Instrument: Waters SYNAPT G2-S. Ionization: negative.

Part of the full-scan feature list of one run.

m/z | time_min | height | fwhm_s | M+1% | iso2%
289.036 | 2.28 | 7.7e2 | 13 | - | -
263.003 | 2.28 | 7.6e2 | 13 | - | -
271.061 | 2.28 | 6.6e2 | 6 | - | -
433.172 | 2.28 | 6.3e2 | 23 | - | -
445.207 | 2.28 | 6.2e2 | 14 | - | -
245.533 | 2.28 | 5.6e2 | 6 | - | -
367.106 | 2.28 | 5.1e2 | 9 | - | -
301.056 | 2.28 | 5.0e2 | 8 | - | -
300.018 | 2.28 | 4.8e2 | 26 | - | -
433.118 | 2.28 | 4.1e2 | 7 | - | -
254.103 | 2.30 | 3.8e3 | 3 | - | -
371.135 | 2.30 | 2.2e3 | 5 | - | -
639.231 | 2.30 | 2.1e3 | 3 | - | -
321.154 | 2.30 | 1.7e3 | 7 | - | -
257.049 | 2.30 | 1.2e3 | 5 | - | -
529.066 | 2.30 | 9.3e2 | 4 | - | -
114.027 | 2.30 | 8.5e2 | 20 | - | -
343.103 | 2.30 | 7.9e2 | 8 | - | -
383.045 | 2.30 | 7.8e2 | 7 | - | -
362.128 | 2.30 | 5.8e2 | 11 | - | -
348.113 | 2.30 | 5.4e2 | 14 | - | -
264.091 | 2.30 | 4.8e2 | 9 | - | -
150.031 | 2.30 | 4.7e2 | 4 | - | -
145.014 | 2.30 | 4.3e2 | 14 | - | -
617.204 | 2.32 | 2.9e3 | 3 | - | -
285.171 | 2.32 | 2.4e3 | 4 | - | -
248.096 | 2.32 | 2.3e3 | 5 | - | -
318.101 | 2.32 | 1.9e3 | 5 | - | -
329.088 | 2.32 | 8.5e2 | 8 | - | -
413.092 | 2.32 | 6.7e2 | 6 | - | -
418.180 | 2.32 | 5.8e2 | 6 | - | -
242.103 | 2.32 | 4.8e2 | 7 | - | -
449.109 | 2.33 | 2.4e3 | 6 | 25 | -
549.254 | 2.33 | 1.5e3 | 4 | - | -
207.066 | 2.33 | 1.0e3 | 4 | - | -
630.186 | 2.33 | 8.6e2 | 4 | - | -
137.061 | 2.33 | 7.0e2 | 19 | - | -
681.129 | 2.33 | 5.9e2 | 9 | - | -
377.182 | 2.33 | 3.9e2 | 6 | - | -
613.179 | 2.33 | 3.8e2 | 10 | - | -
499.091 | 2.33 | 2.9e2 | 6 | - | -
376.144 | 2.35 | 2.2e3 | 6 | - | -
330.065 | 2.35 | 1.4e3 | 4 | - | -
349.059 | 2.35 | 1.3e3 | 3 | - | -
227.128 | 2.35 | 1.3e3 | 11 | - | -
201.113 | 2.35 | 1.1e3 | 4 | - | -
397.114 | 2.35 | 8.3e2 | 6 | - | -
334.078 | 2.35 | 8.0e2 | 5 | - | -
633.185 | 2.35 | 8.0e2 | 6 | - | -
461.074 | 2.35 | 6.5e2 | 16 | - | -
121.028 | 2.35 | 5.9e2 | 8 | - | -
152.035 | 2.35 | 5.4e2 | 10 | - | -
171.066 | 2.35 | 4.5e2 | 8 | - | -
443.192 | 2.35 | 3.2e2 | 11 | - | -
660.165 | 2.37 | 3.5e3 | 4 | 30 | -
730.113 | 2.37 | 2.0e3 | 5 | - | -
203.092 | 2.37 | 9.6e2 | 5 | - | -
593.089 | 2.37 | 6.8e2 | 7 | - | -
300.135 | 2.37 | 5.6e2 | 5 | - | -
132.045 | 2.39 | 3.8e3 | 17 | - | -
523.182 | 2.39 | 2.4e3 | 5 | - | -
308.077 | 2.39 | 1.3e3 | 6 | - | -
389.181 | 2.39 | 1.2e3 | 5 | - | -
365.183 | 2.39 | 1.0e3 | 5 | - | -
242.013 | 2.39 | 8.9e2 | 8 | - | -
285.135 | 2.39 | 8.1e2 | 19 | - | -
595.131 | 2.41 | 1.7e3 | 7 | - | -
612.177 | 2.41 | 1.2e3 | 11 | - | -
424.165 | 2.41 | 1.2e3 | 6 | - | -
425.012 | 2.41 | 1.2e3 | 10 | 24 | -
261.044 | 2.41 | 1.1e3 | 5 | - | -
281.101 | 2.41 | 9.6e2 | 6 | - | -
616.209 | 2.41 | 7.8e2 | 6 | - | -
263.005 | 2.41 | 7.4e2 | 13 | - | -
313.166 | 2.41 | 5.6e2 | 4 | - | -
212.416 | 2.41 | 5.4e2 | 7 | - | -
674.084 | 2.41 | 4.4e2 | 10 | - | -
181.087 | 2.41 | 4.2e2 | 6 | - | -
212.452 | 2.41 | 3.6e2 | 9 | - | -
675.972 | 2.41 | 3.3e2 | 9 | - | -
213.077 | 2.43 | 3.6e3 | 6 | - | -
628.172 | 2.43 | 2.6e3 | 5 | - | -
321.156 | 2.43 | 1.7e3 | 6 | - | -
258.135 | 2.43 | 1.6e3 | 7 | - | -
364.047 | 2.43 | 1.2e3 | 8 | - | -
458.024 | 2.43 | 1.1e3 | 10 | - | -
465.989 | 2.43 | 1.0e3 | 10 | - | -
199.098 | 2.43 | 1.0e3 | 7 | - | -
169.087 | 2.43 | 9.2e2 | 6 | - | -
639.190 | 2.43 | 6.4e2 | 9 | - | -
228.088 | 2.43 | 5.2e2 | 7 | - | -
212.446 | 2.43 | 5.0e2 | 7 | - | -
391.161 | 2.43 | 4.7e2 | 8 | - | -
374.127 | 2.43 | 4.5e2 | 21 | - | -
464.966 | 2.43 | 3.6e2 | 9 | - | -
560.149 | 2.43 | 3.2e2 | 10 | - | -
834.116 | 2.43 | 3.0e2 | 7 | - | -
483.097 | 2.45 | 3.4e3 | 14 | 27 | -
171.103 | 2.45 | 1.8e3 | 3 | - | -
495.976 | 2.45 | 1.7e3 | 11 | - | -
203.129 | 2.45 | 1.4e3 | 4 | - | -
462.969 | 2.45 | 1.4e3 | 10 | - | -
361.115 | 2.45 | 1.2e3 | 9 | - | -
565.121 | 2.45 | 1.2e3 | 5 | - | -
291.959 | 2.45 | 8.1e2 | 11 | - | -
212.431 | 2.45 | 6.5e2 | 9 | - | -
351.129 | 2.45 | 5.8e2 | 8 | - | -
212.477 | 2.45 | 3.8e2 | 8 | - | -
212.398 | 2.45 | 3.8e2 | 11 | - | -
229.108 | 2.45 | 3.1e2 | 8 | - | -
681.984 | 2.45 | 3.1e2 | 4 | - | -
259.028 | 2.47 | 2.5e3 | 5 | - | -
431.195 | 2.47 | 1.6e3 | 7 | - | -
274.004 | 2.47 | 1.0e3 | 11 | - | -
214.109 | 2.47 | 9.6e2 | 5 | - | -
389.146 | 2.47 | 9.1e2 | 6 | - | -
523.144 | 2.47 | 7.1e2 | 3 | - | -
301.168 | 2.47 | 3.4e2 | 6 | - | -
269.140 | 2.47 | 2.5e2 | 5 | - | -
170.082 | 2.48 | 2.3e3 | 5 | - | -
537.198 | 2.48 | 1.9e3 | 4 | - | -
228.124 | 2.48 | 1.2e3 | 6 | - | -
157.087 | 2.48 | 8.1e2 | 7 | - | -
429.213 | 2.48 | 7.4e2 | 15 | - | -
211.098 | 2.48 | 6.8e2 | 5 | - | -
243.998 | 2.48 | 4.3e2 | 6 | - | -
670.187 | 2.48 | 4.0e2 | 7 | - | -
647.201 | 2.48 | 3.6e2 | 10 | - | -
197.046 | 2.48 | 3.2e2 | 17 | - | -
405.214 | 2.50 | 4.0e3 | 5 | - | -
217.108 | 2.50 | 3.1e3 | 6 | - | -
336.073 | 2.50 | 2.5e3 | 4 | - | -
240.125 | 2.50 | 2.1e3 | 4 | - | -
263.113 | 2.50 | 1.6e3 | 3 | - | -
252.089 | 2.50 | 1.2e3 | 9 | - | -
512.088 | 2.50 | 8.6e2 | 3 | - | -
123.045 | 2.50 | 7.5e2 | 4 | - | -
321.058 | 2.50 | 6.3e2 | 5 | - | -
485.102 | 2.50 | 6.3e2 | 10 | - | -
637.108 | 2.50 | 5.1e2 | 13 | - | -
181.014 | 2.50 | 4.8e2 | 9 | - | -
373.150 | 2.50 | 4.5e2 | 10 | - | -
121.029 | 2.52 | 4.1e3 | 4 | - | -
131.071 | 2.52 | 4.1e3 | 3 | - | -
666.091 | 2.52 | 3.7e3 | 4 | - | -
229.144 | 2.52 | 3.4e3 | 3 | - | -
158.082 | 2.52 | 2.4e3 | 3 | - | -
195.102 | 2.52 | 2.1e3 | 4 | - | -
868.251 | 2.52 | 2.1e3 | 3 | - | -
290.107 | 2.52 | 1.9e3 | 5 | - | -
456.158 | 2.52 | 1.8e3 | 4 | 26 | -
144.046 | 2.52 | 1.7e3 | 4 | - | -
279.018 | 2.52 | 1.6e3 | 8 | - | -
654.184 | 2.52 | 1.4e3 | 3 | - | -
699.101 | 2.52 | 1.1e3 | 4 | - | -
131.036 | 2.52 | 1.1e3 | 4 | - | -
682.066 | 2.52 | 7.8e2 | 4 | - | -
149.024 | 2.52 | 7.4e2 | 4 | - | -
529.068 | 2.52 | 6.7e2 | 4 | - | -
244.119 | 2.52 | 6.1e2 | 5 | - | -
626.150 | 2.52 | 2.5e2 | 7 | - | -
353.034 | 2.54 | 3.4e3 | 31 | 18 | -
287.023 | 2.54 | 2.1e3 | 9 | - | -
371.135 | 2.54 | 2.0e3 | 4 | - | -
260.059 | 2.54 | 1.3e3 | 3 | - | -
258.134 | 2.54 | 1.2e3 | 7 | - | -
318.101 | 2.54 | 1.2e3 | 6 | - | -
302.034 | 2.54 | 9.2e2 | 10 | - | -
247.019 | 2.54 | 9.1e2 | 11 | - | -
235.119 | 2.54 | 9.1e2 | 6 | - | -
537.161 | 2.54 | 8.9e2 | 7 | - | -
308.117 | 2.54 | 8.7e2 | 10 | - | -
351.069 | 2.54 | 7.9e2 | 7 | - | -
155.107 | 2.54 | 6.0e2 | 4 | - | -
411.132 | 2.54 | 5.7e2 | 6 | - | -
301.129 | 2.54 | 5.4e2 | 6 | - | -
377.146 | 2.54 | 4.9e2 | 11 | - | -
835.303 | 2.54 | 4.4e2 | 4 | - | -
277.020 | 2.54 | 4.3e2 | 7 | - | -
301.041 | 2.54 | 4.0e2 | 16 | - | -
463.089 | 2.55 | 2.2e3 | 7 | - | -
417.197 | 2.55 | 2.0e3 | 6 | - | -
208.061 | 2.55 | 1.3e3 | 9 | - | -
214.008 | 2.55 | 1.2e3 | 5 | - | -
377.182 | 2.55 | 1.1e3 | 6 | - | -
164.071 | 2.55 | 1.0e3 | 5 | - | -
359.130 | 2.55 | 9.9e2 | 6 | - | -
413.146 | 2.55 | 9.2e2 | 6 | - | -
513.108 | 2.55 | 8.6e2 | 10 | - | -
275.003 | 2.55 | 8.5e2 | 13 | - | -
614.194 | 2.55 | 8.2e2 | 5 | - | -
404.173 | 2.55 | 7.1e2 | 7 | - | -
345.040 | 2.55 | 6.6e2 | 12 | - | -
433.208 | 2.55 | 6.6e2 | 15 | - | -
289.165 | 2.55 | 5.7e2 | 7 | - | -
416.164 | 2.55 | 5.5e2 | 11 | - | -
216.004 | 2.55 | 5.4e2 | 8 | - | -
124.007 | 2.55 | 4.7e2 | 13 | - | -
443.193 | 2.55 | 4.6e2 | 7 | - | -
243.033 | 2.55 | 4.5e2 | 5 | - | -
